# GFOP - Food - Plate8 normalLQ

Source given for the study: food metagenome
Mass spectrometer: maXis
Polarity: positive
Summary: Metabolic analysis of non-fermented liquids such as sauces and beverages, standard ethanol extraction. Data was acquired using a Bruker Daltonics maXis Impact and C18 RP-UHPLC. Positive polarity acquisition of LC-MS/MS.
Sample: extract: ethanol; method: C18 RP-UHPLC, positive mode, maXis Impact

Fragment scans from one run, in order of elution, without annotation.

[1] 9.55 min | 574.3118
strong (>30%): 116.0163 200.2371 347.1760 403.2047 445.1974 537.3112 543.2700
medium (5-30%): 147.1161 242.9857 259.1665 291.1115 299.0498 342.3777 361.1395 417.2046 431.1455 446.1974 459.2642 460.2722 487.2093 515.3330 544.2733

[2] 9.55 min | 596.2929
strong (>30%): 230.2478 370.4060 596.2945
medium (5-30%): 200.2367 231.2523 270.2785 298.3104 371.4066 412.4507
weak (<5%): 413.4464 497.2868

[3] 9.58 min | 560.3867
strong (>30%): 403.2035 459.2676 515.3281
medium (5-30%): 200.2374 291.0780 347.1388 348.1460 404.2056 460.2704 516.3343
weak (<5%): 405.2063 560.3872

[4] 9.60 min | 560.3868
strong (>30%): 200.2358 403.2030 459.2661 515.3291
medium (5-30%): 291.0719 347.1444 404.2070 460.2710 516.3301 557.4458
weak (<5%): 127.0391 214.2520

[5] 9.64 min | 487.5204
strong (>30%): 230.2473 258.2782
medium (5-30%): 231.2519 259.2819
weak (<5%): 240.2680

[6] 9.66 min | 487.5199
strong (>30%): 230.2475 258.2784
medium (5-30%): 231.2506 259.2825

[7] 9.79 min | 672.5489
strong (>30%): 200.2370
medium (5-30%): 201.2402 412.4517 413.4548

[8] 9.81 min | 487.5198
strong (>30%): 230.2474 258.2789
medium (5-30%): 231.2508 259.2818

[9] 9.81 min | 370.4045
strong (>30%): 370.4052
medium (5-30%): 352.3930 353.3934
weak (<5%): 214.2525 368.4256

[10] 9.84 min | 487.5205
strong (>30%): 230.2474 258.2787
medium (5-30%): 231.2514 259.2817

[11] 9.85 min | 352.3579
strong (>30%): 352.3560
medium (5-30%): 83.0729 100.0763
weak (<5%): 214.2500 310.3510

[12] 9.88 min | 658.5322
strong (>30%): 200.2366 426.4669
medium (5-30%): 201.2394 258.2794 398.4363 427.4704
weak (<5%): 230.2483 399.4383

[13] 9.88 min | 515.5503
strong (>30%): 258.2787
medium (5-30%): 200.2357 230.2465 259.2819 286.3110 513.4128
weak (<5%): 240.2700

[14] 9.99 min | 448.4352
strong (>30%): 214.2525
medium (5-30%): 127.0344 200.2359 215.2532 230.2460 446.4333

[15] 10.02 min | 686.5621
strong (>30%): 200.2370
medium (5-30%): 201.2397 426.4675 683.4675
weak (<5%): 684.4736

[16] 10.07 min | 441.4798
strong (>30%): 198.2203 214.2522 228.2315 230.2458 240.2678 268.3011 438.5034 439.5071 441.4805
medium (5-30%): 200.2352 210.2233 212.2362 215.2558 229.2329 241.2710 242.2486 244.2621 269.3012 380.4258 394.4424 422.4711 439.4703

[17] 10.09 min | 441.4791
strong (>30%): 214.2525 228.2315 240.2680 268.3000 438.5031 441.4805
medium (5-30%): 198.2215 200.2355 212.2378 215.2562 229.2386 230.2475 241.2698 244.2629 269.3025 394.4428 395.4417 422.4713 438.4696 439.5066
weak (<5%): 213.2373 242.2472

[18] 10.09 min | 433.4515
strong (>30%): 433.4518
medium (5-30%): 430.4399 431.4441
weak (<5%): 179.0003 197.0109 198.9895 200.2355 201.2433 202.2172 213.0047 214.9832 229.0093 230.2466 231.2511 237.2323 242.2847 258.2791 262.2511 265.2645 266.2635 431.3307 431.3720

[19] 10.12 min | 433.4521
strong (>30%): 430.4404 433.4517
medium (5-30%): 237.2326 431.4437
weak (<5%): 200.2366 265.2636

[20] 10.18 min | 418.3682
strong (>30%): 418.3682
medium (5-30%): 149.0229 416.4251
weak (<5%): 150.0279 151.0750 214.2544 228.2697 246.1799 274.2207 400.3554

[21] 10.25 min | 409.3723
strong (>30%): 212.2376 240.2685
medium (5-30%): 186.2214 198.2212 216.2324 226.2509 241.2715 242.2851 244.2664 380.3891 394.4420
weak (<5%): 200.2349

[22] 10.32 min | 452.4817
strong (>30%): 214.2517 256.2629 452.4846
medium (5-30%): 200.2363 215.2581 228.2324 257.2641 394.4066 395.4103
weak (<5%): 252.2690 254.2510 398.4267

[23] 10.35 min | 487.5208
strong (>30%): 230.2477 258.2789
medium (5-30%): 231.2509 259.2822

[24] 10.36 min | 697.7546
strong (>30%): 440.4830 441.4867
medium (5-30%): 200.2381 230.2469 240.2713 258.2786 442.4919

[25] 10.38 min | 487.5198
strong (>30%): 230.2470 258.2787
medium (5-30%): 231.2505 259.2810

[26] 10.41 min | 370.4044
strong (>30%): 370.4055
medium (5-30%): 200.2357 214.2489 282.3145 284.3017 326.3364 352.3939 368.3898 368.4239

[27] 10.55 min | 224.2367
strong (>30%): 98.0949
medium (5-30%): 132.9576 137.9626 155.9718 156.9807 224.2380

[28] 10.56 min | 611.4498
strong (>30%): 611.4500
medium (5-30%): 200.2381 214.2514 230.2461
weak (<5%): 197.9949 212.2371 215.2560 231.2482 242.2882 384.4208 385.4308 439.2945 440.4797

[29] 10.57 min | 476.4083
strong (>30%): 167.0696 214.2539 230.2478 431.3532 432.3556
medium (5-30%): 151.0743 165.0575 168.0757 179.0717 181.0854 189.0888 193.0841 200.2340 203.1017 207.1013 221.1164 235.1335 242.2843 244.2661 263.1638 406.4113 474.4225

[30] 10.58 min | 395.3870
strong (>30%): 212.2359 377.3786
medium (5-30%): 195.1733 200.2379 213.2413 223.2054 230.2512 378.3816 380.3854 393.2086

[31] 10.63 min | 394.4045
strong (>30%): 212.2378 394.4057
medium (5-30%): 198.1858 200.2366 201.2383 226.2172 392.3942

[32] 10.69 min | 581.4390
strong (>30%): 214.2525 581.4402
medium (5-30%): 200.2362 215.2551 242.2836 380.3888
weak (<5%): 140.0145 201.2423 381.3913 403.3101

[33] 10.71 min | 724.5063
strong (>30%): 200.2379 230.2466 549.3120 567.3215 605.3741 623.3888 661.4382 662.4426 679.4488 680.4510 724.5064
medium (5-30%): 214.2524 258.2823 495.2635 511.2614 550.3156 551.3260 568.3288 606.3795 607.3845 624.3836 663.4442

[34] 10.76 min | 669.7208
strong (>30%): 440.4819 441.4853
medium (5-30%): 200.2362 201.2400 230.2469 240.2687 258.2781
weak (<5%): 214.2529 442.4866

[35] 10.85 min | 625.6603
strong (>30%): 230.2474 622.0277 623.0321
medium (5-30%): 200.2370 214.2527 228.2682 231.2501 258.2810 475.9944 477.9903 540.0034 541.0106 558.0135 624.0344

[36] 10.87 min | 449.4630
strong (>30%): 214.2525
medium (5-30%): 200.2361 215.2552 447.2896
weak (<5%): 258.2770 447.4693

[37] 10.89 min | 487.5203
strong (>30%): 230.2472 258.2787
medium (5-30%): 231.2509 259.2818

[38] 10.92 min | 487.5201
strong (>30%): 230.2474 258.2787
medium (5-30%): 231.2512 259.2819

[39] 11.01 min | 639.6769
strong (>30%): 258.2786
medium (5-30%): 259.2820

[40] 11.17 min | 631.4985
strong (>30%): 230.2465 474.3135 475.3141 530.3749 531.3791 586.4374 587.4418
medium (5-30%): 200.2355 214.2532 228.2691 418.2523 476.3169 532.3816 588.4437 628.7581 629.0940 629.4222
weak (<5%): 231.2527 419.2550

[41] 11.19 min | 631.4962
strong (>30%): 474.3126 530.3759 531.3792 586.4382 587.4413
medium (5-30%): 230.2482 418.2488 475.3163 476.3172 532.3845 588.4443
weak (<5%): 200.2361 419.2556

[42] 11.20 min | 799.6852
strong (>30%): 214.2524
medium (5-30%): 212.2365 215.2556

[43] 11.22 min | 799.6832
strong (>30%): 214.2523
medium (5-30%): 212.2378 215.2548

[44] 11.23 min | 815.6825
strong (>30%): 228.2684 230.2469
medium (5-30%): 231.2496
weak (<5%): 229.2690

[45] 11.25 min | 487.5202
strong (>30%): 230.2474 258.2788
medium (5-30%): 231.2504 259.2825

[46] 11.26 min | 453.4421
strong (>30%): 214.2543 230.2477 266.2478
medium (5-30%): 200.2369 215.2568 238.2182 254.2840 258.2772 267.2481 392.3848 393.3988 394.3949
weak (<5%): 109.0993 252.2312

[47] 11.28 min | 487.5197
strong (>30%): 230.2473 258.2784
medium (5-30%): 231.2504 259.2815

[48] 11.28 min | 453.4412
strong (>30%): 214.2542 230.2464 266.2462
medium (5-30%): 200.2366 212.2375 214.2230 215.2542 238.2159 240.2633 254.2860 255.2828 258.2784 267.2506
weak (<5%): 152.9988 201.2360

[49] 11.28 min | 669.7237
strong (>30%): 440.4828 441.4843
medium (5-30%): 200.2355 230.2469 240.2650 442.4893 667.5077

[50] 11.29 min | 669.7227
strong (>30%): 440.4828 441.4850
medium (5-30%): 200.2357 214.2522 230.2487 240.2667
weak (<5%): 442.4915

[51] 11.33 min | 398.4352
strong (>30%): 212.2354 396.4214
medium (5-30%): 200.2098 200.2353 213.2408 214.2515 228.2308 230.2476 242.2866

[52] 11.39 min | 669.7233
strong (>30%): 440.4825 441.4860
medium (5-30%): 200.2375 214.2507 230.2481 240.2666 442.4878 667.5108
weak (<5%): 201.2415

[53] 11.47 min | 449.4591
strong (>30%): 214.2523
medium (5-30%): 200.2351 215.2539 447.2934 447.4621
weak (<5%): 230.2479 254.2787 258.2782

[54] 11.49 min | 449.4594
strong (>30%): 214.2526
medium (5-30%): 200.2380 215.2522 446.4318 447.2964
weak (<5%): 447.4406

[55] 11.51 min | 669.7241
strong (>30%): 440.4828 441.4867 667.5123
medium (5-30%): 200.2363 214.2535 230.2487 240.2684

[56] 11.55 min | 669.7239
strong (>30%): 440.4828 441.4854 667.5107
medium (5-30%): 200.2349 230.2481 240.2685
weak (<5%): 201.2400 214.2504 231.2526

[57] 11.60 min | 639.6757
strong (>30%): 230.2477
medium (5-30%): 228.2677 231.2517

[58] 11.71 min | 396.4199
strong (>30%): 396.4197
medium (5-30%): 83.0856 186.1847 200.2341 210.2221 212.2365 214.2151 214.2542 222.2217 230.2492 238.2534 242.2496 250.2542 252.2688 266.2835 378.4099
weak (<5%): 97.0996 196.2085 224.2378 228.2259 280.2964 376.3954

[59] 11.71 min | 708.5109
strong (>30%): 495.2671 551.3287 552.3309 607.3908 608.3942 663.4546 664.4572 708.5121
medium (5-30%): 214.2544 230.2499 439.2044 496.2706 553.3354 609.3966 665.4613

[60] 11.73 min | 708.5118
strong (>30%): 495.2651 551.3284 552.3325 607.3907 608.3948 663.4535 664.4561
medium (5-30%): 439.2024 496.2697 553.3336 609.3978 665.4610 708.5121
weak (<5%): 497.2728

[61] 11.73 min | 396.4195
strong (>30%): 396.4188
medium (5-30%): 186.1871 210.2231 212.2375 214.2135 224.2362 238.2535 242.2481 252.2660 266.2858 280.3009 378.4101 379.4108
weak (<5%): 83.0853 97.0993 213.2408 228.2291 239.2550

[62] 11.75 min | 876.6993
strong (>30%): 214.2522
medium (5-30%): 212.2368 215.2554

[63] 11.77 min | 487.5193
strong (>30%): 230.2472 258.2786
medium (5-30%): 231.2517 259.2826 485.3859
